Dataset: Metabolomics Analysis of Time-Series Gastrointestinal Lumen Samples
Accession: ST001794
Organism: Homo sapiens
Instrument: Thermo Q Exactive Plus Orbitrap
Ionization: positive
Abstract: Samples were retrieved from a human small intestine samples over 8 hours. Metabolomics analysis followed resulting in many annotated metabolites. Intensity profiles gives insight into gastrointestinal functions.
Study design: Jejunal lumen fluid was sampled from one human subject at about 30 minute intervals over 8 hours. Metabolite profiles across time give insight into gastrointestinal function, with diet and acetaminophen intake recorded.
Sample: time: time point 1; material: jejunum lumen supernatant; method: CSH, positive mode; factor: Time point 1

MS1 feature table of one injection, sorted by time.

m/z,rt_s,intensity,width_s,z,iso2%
214.145,54,4.5e5,7,-,-
327.079,54,1.1e5,4,-,-
125.071,54,8.1e4,2,-,-
200.144,55,1.1e5,3,-,-
298.275,55,9.9e4,5,-,-
372.137,55,9.4e4,4,-,-
214.151,56,3.3e5,5,-,-
197.168,56,9.1e4,20,-,-
240.181,56,1.0e5,2,-,-
304.192,56,9.2e4,2,-,-
283.276,56,7.8e4,4,-,-
214.036,57,2.6e5,6,-,-
421.292,57,1.4e5,4,-,-
198.197,58,1.2e5,55,-,-
236.223,59,8.6e4,3,-,-
142.004,59,2.5e5,10,-,-
139.123,59,5.1e5,51,-,-
219.196,59,1.0e5,3,-,-
214.113,60,1.2e5,5,-,-
324.894,61,9.7e4,56,-,-
294.207,61,9.2e4,3,-,-
198.134,61,7.4e4,26,-,-
371.164,61,1.3e5,6,-,-
200.202,61,1.2e5,3,-,-
322.239,61,7.8e4,3,-,-
214.033,61,4.5e5,21,-,-
214.071,61,1.8e5,15,-,-
196.120,62,1.0e5,6,-,-
256.207,62,7.6e4,2,-,-
196.184,62,7.5e4,15,-,-
315.197,63,2.9e5,4,1,-
196.220,63,9.3e4,13,-,-
267.173,64,3.3e5,4,1,-
509.481,64,9.1e4,4,-,-
523.496,64,8.0e4,5,-,-
354.278,64,8.0e4,2,-,-
163.076,64,1.0e5,4,-,-
388.213,65,1.2e5,4,-,-
343.155,65,8.4e4,3,-,-
370.228,65,7.9e4,3,-,-
491.326,65,9.7e4,3,-,-
438.215,65,9.2e4,4,-,-
238.254,65,9.1e4,3,-,-
183.194,65,7.3e4,10,-,-
214.147,65,4.7e5,16,-,-
196.222,65,9.0e4,9,-,-
502.294,66,9.3e4,3,-,-
218.152,66,7.5e4,5,-,-
141.959,67,7.8e4,7,-,-
214.113,67,1.1e5,5,-,-
158.035,67,8.9e4,7,-,-
152.948,68,1.2e5,34,-,-
313.145,68,4.1e5,3,1,-
335.127,68,2.2e5,3,-,-
125.987,70,2.0e5,5,-,-
198.237,71,7.4e4,19,-,-
269.249,71,1.7e5,3,-,-
520.341,71,8.9e4,3,-,-
374.327,71,1.1e5,3,-,-
125.987,72,2.0e5,73,-,-
538.460,72,9.8e4,4,-,-
196.156,72,7.7e4,13,-,-
214.151,73,2.6e5,5,-,-
198.134,73,7.9e4,18,-,-
488.276,73,7.9e4,3,-,-
316.228,73,7.7e4,2,-,-
214.036,73,3.0e5,7,-,-
158.035,73,9.1e4,7,-,-
213.233,73,9.0e4,2,-,-
399.252,74,1.2e5,3,-,-
324.218,74,4.0e5,4,1,-
279.160,74,3.8e5,4,1,-
301.142,74,2.1e5,4,-,-
214.113,74,1.2e5,7,-,-
460.870,74,7.9e4,7,-,-
196.156,75,8.4e4,16,-,-
418.881,75,8.3e4,10,-,-
197.168,75,8.0e4,12,-,-
392.882,75,7.3e4,6,-,-
313.236,76,1.7e5,3,-,-
352.307,76,1.4e5,3,-,-
620.439,76,1.2e5,3,-,-
576.413,76,9.2e4,2,-,-
278.270,76,9.0e4,3,-,-
664.465,76,7.9e4,3,-,-
488.360,76,1.3e5,3,-,-
532.386,76,1.2e5,3,-,-
356.281,76,1.2e5,3,-,-
400.307,77,1.6e5,3,-,-
142.004,77,3.1e5,32,-,-
444.333,77,1.2e5,3,-,-
510.258,78,5.0e5,4,1,-
578.247,78,1.1e5,4,-,-
640.217,78,9.2e4,3,-,-
215.106,78,8.2e4,10,-,-
140.069,78,7.9e4,2,-,-
214.031,78,4.0e5,7,-,-
332.332,78,8.2e4,5,-,-
198.177,79,2.6e5,17,-,-
572.230,79,1.2e5,3,-,-
